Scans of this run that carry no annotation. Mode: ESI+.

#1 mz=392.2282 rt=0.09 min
98.9978 (I=29); 111.1110 (I=9); 113.0628 (I=24); 115.0671 (I=11); 125.0867 (I=8); 127.1648 (I=8); 149.0826 (I=9); 157.1357 (I=26); 169.1883 (I=7); 171.1556 (I=12); 262.1903 (I=8); 280.1509 (I=7); 315.1862 (I=9); 329.2774 (I=6); 332.2341 (I=9); 341.2636 (I=11); 348.2799 (I=6); 356.0612 (I=6); 357.1821 (I=32); 373.3384 (I=6); 374.2331 (I=44); 375.1853 (I=100)

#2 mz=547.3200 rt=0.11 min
255.1229 (I=11); 359.2270 (I=11); 361.2245 (I=13); 405.1706 (I=15); 417.2039 (I=47); 427.2094 (I=18); 431.2398 (I=13); 433.2169 (I=11); 443.2228 (I=12); 447.2283 (I=12); 449.2552 (I=15); 459.2704 (I=29); 485.4709 (I=10); 487.2921 (I=29); 489.2712 (I=13); 501.3785 (I=12); 503.3709 (I=24); 511.3932 (I=14); 512.2618 (I=43); 529.1749 (I=100); 530.2247 (I=82); 538.9142 (I=11)

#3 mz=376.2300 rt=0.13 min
97.1007 (I=10); 99.0235 (I=36); 109.0571 (I=4); 111.0698 (I=7); 113.0327 (I=9); 115.0457 (I=4); 123.1521 (I=5); 139.0950 (I=4); 141.0618 (I=6); 155.1660 (I=4); 157.0423 (I=47); 169.0741 (I=7); 171.0628 (I=5); 299.1454 (I=8); 301.1940 (I=6); 313.2053 (I=4); 316.2580 (I=5); 325.1282 (I=4); 331.3033 (I=4); 341.1920 (I=45); 358.2988 (I=21); 359.1934 (I=100)

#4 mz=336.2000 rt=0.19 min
109.1329 (I=5); 113.1405 (I=12); 115.1271 (I=11); 123.1063 (I=7); 131.1458 (I=9); 141.0886 (I=5); 155.1477 (I=5); 157.1115 (I=5); 159.1123 (I=4); 204.2438 (I=5); 222.2125 (I=9); 223.2048 (I=4); 248.2433 (I=12); 249.0274 (I=4); 276.0801 (I=22); 278.1655 (I=7); 285.2048 (I=7); 300.2019 (I=13); 301.1833 (I=7); 308.1938 (I=5); 318.2126 (I=100); 319.2119 (I=67)

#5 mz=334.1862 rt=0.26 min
97.1076 (I=24); 99.1076 (I=25); 101.1408 (I=25); 109.0456 (I=8); 111.1392 (I=13); 113.0629 (I=20); 115.1178 (I=20); 123.1430 (I=10); 131.0653 (I=7); 141.1313 (I=7); 149.0945 (I=14); 155.1961 (I=11); 157.0628 (I=18); 167.1195 (I=15); 169.1473 (I=18); 171.0785 (I=35); 187.1403 (I=10); 274.1683 (I=8); 288.2726 (I=7); 298.9281 (I=18); 316.3182 (I=42); 317.2434 (I=100)

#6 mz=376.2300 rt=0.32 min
97.0850 (I=10); 99.0377 (I=31); 101.1056 (I=5); 109.1219 (I=3); 111.1126 (I=6); 113.0380 (I=9); 115.0476 (I=7); 125.0272 (I=5); 127.0615 (I=3); 141.1418 (I=3); 155.1191 (I=4); 157.0946 (I=56); 169.0728 (I=7); 170.9291 (I=4); 215.1666 (I=4); 271.1521 (I=5); 299.1287 (I=7); 325.2919 (I=4); 331.2902 (I=4); 341.2113 (I=35); 358.0353 (I=18); 359.2325 (I=100)

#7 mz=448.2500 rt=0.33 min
99.1311 (I=14); 109.0304 (I=10); 111.0989 (I=9); 113.0663 (I=12); 115.1092 (I=13); 123.1549 (I=11); 125.1177 (I=7); 137.1097 (I=6); 141.1725 (I=9); 157.0931 (I=14); 169.0498 (I=27); 187.1504 (I=8); 243.2092 (I=6); 301.1926 (I=9); 318.2477 (I=25); 371.2426 (I=18); 381.3015 (I=6); 385.2637 (I=6); 397.2873 (I=7); 413.2692 (I=31); 430.4608 (I=27); 431.2555 (I=100)

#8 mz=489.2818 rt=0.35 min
227.2562 (I=6); 245.0556 (I=6); 253.2386 (I=6); 269.1717 (I=6); 297.3240 (I=6); 341.2394 (I=7); 359.2168 (I=18); 369.2218 (I=12); 385.2910 (I=12); 391.1496 (I=7); 401.3328 (I=19); 413.4297 (I=6); 427.2744 (I=9); 429.3120 (I=19); 431.3984 (I=11); 444.4823 (I=12); 445.2932 (I=8); 453.7015 (I=11); 454.3914 (I=18); 471.2126 (I=100); 472.3607 (I=91); 480.7767 (I=71)

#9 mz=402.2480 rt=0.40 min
123.0540 (I=7); 197.1208 (I=9); 211.1290 (I=6); 213.1025 (I=11); 255.2108 (I=10); 271.1779 (I=10); 273.1663 (I=8); 283.2292 (I=29); 284.2614 (I=8); 303.1598 (I=6); 329.2037 (I=28); 341.2522 (I=7); 343.1031 (I=23); 344.1225 (I=6); 345.1882 (I=8); 357.2822 (I=14); 359.2574 (I=6); 361.2147 (I=8); 367.2970 (I=13); 368.2359 (I=16); 385.1690 (I=100); 386.1929 (I=87)

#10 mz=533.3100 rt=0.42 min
255.1302 (I=8); 343.3387 (I=8); 345.3429 (I=9); 387.2470 (I=6); 403.2818 (I=23); 419.2495 (I=7); 435.1709 (I=7); 445.3281 (I=18); 457.3486 (I=7); 459.3167 (I=6); 471.3874 (I=7); 473.2850 (I=23); 475.3149 (I=20); 489.2511 (I=13); 497.3992 (I=10); 498.3541 (I=29); 501.2765 (I=6); 515.2510 (I=65); 516.3456 (I=54); 521.9427 (I=21); 524.8522 (I=100); 527.5084 (I=12)

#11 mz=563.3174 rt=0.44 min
335.3199 (I=12); 375.3203 (I=11); 377.2003 (I=11); 389.2274 (I=11); 417.3354 (I=10); 433.2460 (I=38); 443.2837 (I=10); 449.2564 (I=11); 463.3235 (I=20); 465.1281 (I=12); 475.3393 (I=10); 486.4609 (I=11); 503.4041 (I=21); 505.2377 (I=31); 519.3816 (I=15); 527.3033 (I=12); 528.3399 (I=25); 544.5353 (I=14); 545.3173 (I=100); 546.3467 (I=49); 554.3578 (I=13); 555.3191 (I=11)

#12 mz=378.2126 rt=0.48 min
97.0633 (I=36); 99.0851 (I=44); 111.1433 (I=20); 113.1054 (I=30); 115.0821 (I=40); 123.1130 (I=22); 125.1505 (I=14); 137.1631 (I=10); 141.1741 (I=21); 153.1049 (I=11); 157.1969 (I=33); 159.1191 (I=11); 220.2524 (I=10); 248.2062 (I=21); 290.2912 (I=10); 318.2299 (I=15); 333.2353 (I=11); 342.3925 (I=14); 343.3499 (I=21); 359.7007 (I=12); 360.4074 (I=71); 361.2301 (I=100)

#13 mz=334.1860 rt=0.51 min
99.0570 (I=23); 101.1147 (I=20); 111.0531 (I=15); 113.1095 (I=21); 115.0707 (I=24); 123.1276 (I=8); 131.0211 (I=8); 141.1790 (I=11); 149.0675 (I=19); 155.1833 (I=9); 157.0675 (I=18); 167.1241 (I=19); 169.0218 (I=26); 171.1008 (I=29); 204.2621 (I=9); 215.2040 (I=11); 257.1009 (I=8); 274.3111 (I=8); 298.3439 (I=10); 299.1682 (I=24); 316.2008 (I=54); 317.1556 (I=100)

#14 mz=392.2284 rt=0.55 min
95.1258 (I=6); 97.0321 (I=18); 99.0380 (I=21); 101.0375 (I=11); 111.0781 (I=9); 113.0786 (I=18); 115.1348 (I=12); 123.0792 (I=9); 125.0507 (I=9); 127.1318 (I=9); 149.0228 (I=10); 157.0489 (I=30); 169.0505 (I=9); 280.2604 (I=9); 329.2673 (I=7); 332.2384 (I=9); 341.1864 (I=8); 356.3751 (I=9); 357.2625 (I=38); 374.2479 (I=46); 375.1596 (I=100); 384.3091 (I=7)

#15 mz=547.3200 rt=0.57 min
123.1112 (I=11); 283.0870 (I=10); 301.1723 (I=13); 343.2235 (I=11); 357.2718 (I=17); 361.1794 (I=11); 371.3284 (I=10); 415.2387 (I=15); 417.2192 (I=49); 427.2462 (I=12); 431.2685 (I=11); 447.3081 (I=12); 459.2275 (I=19); 471.2645 (I=10); 487.2280 (I=29); 489.3867 (I=19); 503.3149 (I=24); 511.3716 (I=14); 512.3168 (I=29); 528.6852 (I=15); 529.3701 (I=92); 530.2968 (I=100)

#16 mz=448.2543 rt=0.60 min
97.0936 (I=13); 99.0270 (I=18); 101.1307 (I=7); 109.1498 (I=11); 111.1092 (I=8); 113.0982 (I=7); 115.0975 (I=11); 123.1001 (I=15); 125.1302 (I=6); 140.9994 (I=8); 157.0539 (I=15); 169.0678 (I=23); 187.1219 (I=7); 318.1504 (I=31); 371.2624 (I=10); 381.3019 (I=6); 385.3250 (I=7); 395.2993 (I=5); 397.2982 (I=7); 413.2676 (I=34); 430.3318 (I=28); 431.2421 (I=100)

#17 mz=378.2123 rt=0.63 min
85.0089 (I=13); 95.0671 (I=16); 97.1284 (I=45); 99.0398 (I=64); 101.0974 (I=28); 111.1325 (I=19); 113.0354 (I=30); 115.1402 (I=45); 123.1355 (I=36); 137.1452 (I=18); 139.1075 (I=13); 141.1015 (I=21); 155.1056 (I=17); 157.0430 (I=56); 159.1322 (I=17); 231.0901 (I=13); 248.1512 (I=31); 318.2285 (I=26); 343.2475 (I=23); 359.3936 (I=20); 360.2098 (I=67); 361.1427 (I=100)

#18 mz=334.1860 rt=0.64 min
111.1428 (I=12); 113.1135 (I=14); 123.0745 (I=6); 125.0365 (I=5); 141.1682 (I=9); 143.0560 (I=5); 149.0074 (I=10); 155.1840 (I=10); 157.1157 (I=17); 167.0478 (I=20); 169.2111 (I=18); 171.1556 (I=16); 187.1208 (I=8); 204.1379 (I=12); 215.2373 (I=7); 229.1722 (I=5); 243.1453 (I=7); 267.1055 (I=6); 274.1790 (I=9); 299.0096 (I=23); 316.3153 (I=42); 317.1810 (I=100)

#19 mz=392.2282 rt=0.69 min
96.9968 (I=12); 99.0631 (I=23); 109.0812 (I=13); 111.0228 (I=9); 113.0047 (I=26); 115.0310 (I=11); 123.0827 (I=11); 141.1403 (I=7); 149.0159 (I=12); 157.0473 (I=19); 167.1579 (I=9); 169.1772 (I=9); 171.1219 (I=7); 199.1994 (I=6); 280.2184 (I=8); 329.1958 (I=15); 332.3237 (I=10); 341.1605 (I=13); 356.2684 (I=14); 357.1439 (I=35); 374.1675 (I=53); 375.1177 (I=100)

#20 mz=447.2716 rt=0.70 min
97.1185 (I=10); 98.9997 (I=12); 101.0872 (I=6); 109.1222 (I=9); 111.0553 (I=7); 113.0049 (I=9); 115.0316 (I=19); 123.0313 (I=12); 125.0857 (I=5); 127.0144 (I=7); 141.1496 (I=9); 157.1411 (I=11); 169.0806 (I=22); 187.1631 (I=6); 204.0833 (I=9); 318.2188 (I=28); 371.1665 (I=13); 381.3557 (I=6); 395.3479 (I=5); 413.0491 (I=33); 430.2701 (I=16); 431.1976 (I=100)

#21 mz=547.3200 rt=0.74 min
333.1701 (I=11); 341.3020 (I=9); 359.1329 (I=9); 389.1157 (I=12); 401.2015 (I=10); 415.2955 (I=10); 417.2725 (I=45); 427.2334 (I=13); 433.2960 (I=11); 449.1605 (I=12); 458.4775 (I=9); 459.2112 (I=28); 485.3828 (I=12); 487.3127 (I=17); 489.2062 (I=24); 503.2256 (I=17); 511.3488 (I=9); 512.3609 (I=27); 528.5067 (I=17); 529.3527 (I=100); 530.2513 (I=79); 538.1425 (I=12)

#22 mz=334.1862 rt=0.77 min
97.0942 (I=32); 99.0839 (I=24); 101.1359 (I=34); 109.1485 (I=15); 111.0852 (I=13); 113.1037 (I=19); 115.0414 (I=21); 121.0435 (I=7); 123.1490 (I=12); 125.1566 (I=8); 141.1568 (I=9); 149.1390 (I=16); 155.1815 (I=9); 157.1567 (I=16); 167.1255 (I=16); 169.1576 (I=25); 171.0973 (I=25); 215.2390 (I=17); 274.1285 (I=8); 299.1609 (I=15); 316.2768 (I=42); 317.1810 (I=100)

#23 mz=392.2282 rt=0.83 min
97.0735 (I=19); 99.0460 (I=29); 111.1340 (I=7); 113.0296 (I=22); 115.1329 (I=12); 123.0770 (I=11); 125.1674 (I=11); 127.0801 (I=7); 136.9999 (I=6); 149.0361 (I=11); 157.1281 (I=26); 167.1102 (I=8); 169.1269 (I=7); 262.2361 (I=11); 279.2543 (I=9); 280.2403 (I=9); 329.1986 (I=12); 332.3079 (I=12); 341.2811 (I=12); 357.2759 (I=41); 374.3678 (I=64); 375.1997 (I=100)

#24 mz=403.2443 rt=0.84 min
123.1092 (I=8); 196.9308 (I=6); 237.1812 (I=4); 255.0994 (I=10); 258.9421 (I=5); 271.0680 (I=10); 273.1679 (I=5); 283.2168 (I=26); 284.3140 (I=10); 315.2652 (I=10); 326.2302 (I=5); 329.1949 (I=18); 343.1630 (I=13); 345.2344 (I=6); 357.3287 (I=11); 359.1662 (I=5); 361.3057 (I=7); 367.3370 (I=13); 368.2545 (I=14); 385.2646 (I=72); 386.1948 (I=59); 403.2400 (I=100)

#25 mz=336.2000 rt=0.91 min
95.1228 (I=6); 97.1220 (I=15); 99.1218 (I=9); 100.9656 (I=10); 111.1217 (I=7); 115.0429 (I=16); 123.1175 (I=13); 154.1453 (I=7); 178.1514 (I=5); 189.1826 (I=7); 206.0497 (I=5); 222.2139 (I=15); 274.2808 (I=6); 278.2422 (I=8); 282.2288 (I=5); 290.2785 (I=9); 292.0543 (I=13); 300.1530 (I=14); 301.2172 (I=17); 308.1666 (I=5); 318.2481 (I=100); 319.1254 (I=44)

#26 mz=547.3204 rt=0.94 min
195.0941 (I=6); 343.2295 (I=8); 357.2455 (I=9); 393.2365 (I=6); 417.1906 (I=30); 427.1971 (I=7); 433.1748 (I=7); 447.2368 (I=10); 449.1638 (I=8); 459.2782 (I=13); 470.2618 (I=8); 472.3631 (I=6); 487.3504 (I=19); 489.1728 (I=15); 503.2739 (I=11); 511.4207 (I=11); 512.2697 (I=30); 528.2782 (I=7); 529.2671 (I=58); 530.2264 (I=49); 538.6796 (I=7); 547.3139 (I=100)

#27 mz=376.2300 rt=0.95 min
97.0295 (I=10); 99.0133 (I=27); 101.1145 (I=3); 109.1036 (I=3); 111.0483 (I=4); 113.1214 (I=7); 115.0499 (I=5); 125.1270 (I=4); 139.1516 (I=4); 141.1434 (I=4); 157.0559 (I=46); 169.1565 (I=7); 171.1637 (I=4); 215.1693 (I=4); 299.1883 (I=5); 301.0402 (I=3); 316.2997 (I=4); 331.2519 (I=3); 340.0268 (I=3); 341.1491 (I=30); 358.3938 (I=15); 359.1728 (I=100)

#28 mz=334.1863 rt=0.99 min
97.0926 (I=28); 99.0776 (I=30); 109.0723 (I=16); 115.1007 (I=27); 139.0720 (I=7); 141.1174 (I=10); 149.0467 (I=22); 153.1721 (I=7); 155.1742 (I=9); 157.0803 (I=20); 167.0752 (I=17); 169.1013 (I=21); 171.1177 (I=22); 187.0565 (I=8); 204.1440 (I=7); 215.1348 (I=21); 257.2201 (I=7); 271.3212 (I=9); 290.2074 (I=6); 299.2711 (I=20); 316.1709 (I=40); 317.1225 (I=100)

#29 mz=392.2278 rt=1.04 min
97.0558 (I=21); 101.0997 (I=10); 109.1234 (I=8); 113.0995 (I=25); 115.0842 (I=14); 123.1667 (I=9); 127.0608 (I=11); 141.1662 (I=7); 149.0620 (I=7); 157.1057 (I=20); 169.0410 (I=8); 262.1885 (I=7); 280.1415 (I=6); 315.1421 (I=8); 329.3984 (I=6); 331.3369 (I=5); 332.3057 (I=15); 341.2429 (I=7); 357.1877 (I=37); 373.4268 (I=6); 374.3997 (I=66); 375.1990 (I=100)

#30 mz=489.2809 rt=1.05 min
255.1605 (I=7); 269.2191 (I=8); 285.2561 (I=8); 299.1897 (I=8); 329.2225 (I=8); 341.1657 (I=7); 359.3010 (I=11); 361.2156 (I=6); 377.2475 (I=8); 401.1526 (I=17); 412.3753 (I=12); 415.3256 (I=10); 429.2234 (I=15); 431.2293 (I=13); 443.3132 (I=9); 445.3040 (I=10); 453.3092 (I=14); 454.3385 (I=19); 471.2577 (I=73); 472.3724 (I=78); 478.0435 (I=8); 480.8744 (I=100)

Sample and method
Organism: Homo sapiens
Mass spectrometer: LTQ Velos ETD
Preparation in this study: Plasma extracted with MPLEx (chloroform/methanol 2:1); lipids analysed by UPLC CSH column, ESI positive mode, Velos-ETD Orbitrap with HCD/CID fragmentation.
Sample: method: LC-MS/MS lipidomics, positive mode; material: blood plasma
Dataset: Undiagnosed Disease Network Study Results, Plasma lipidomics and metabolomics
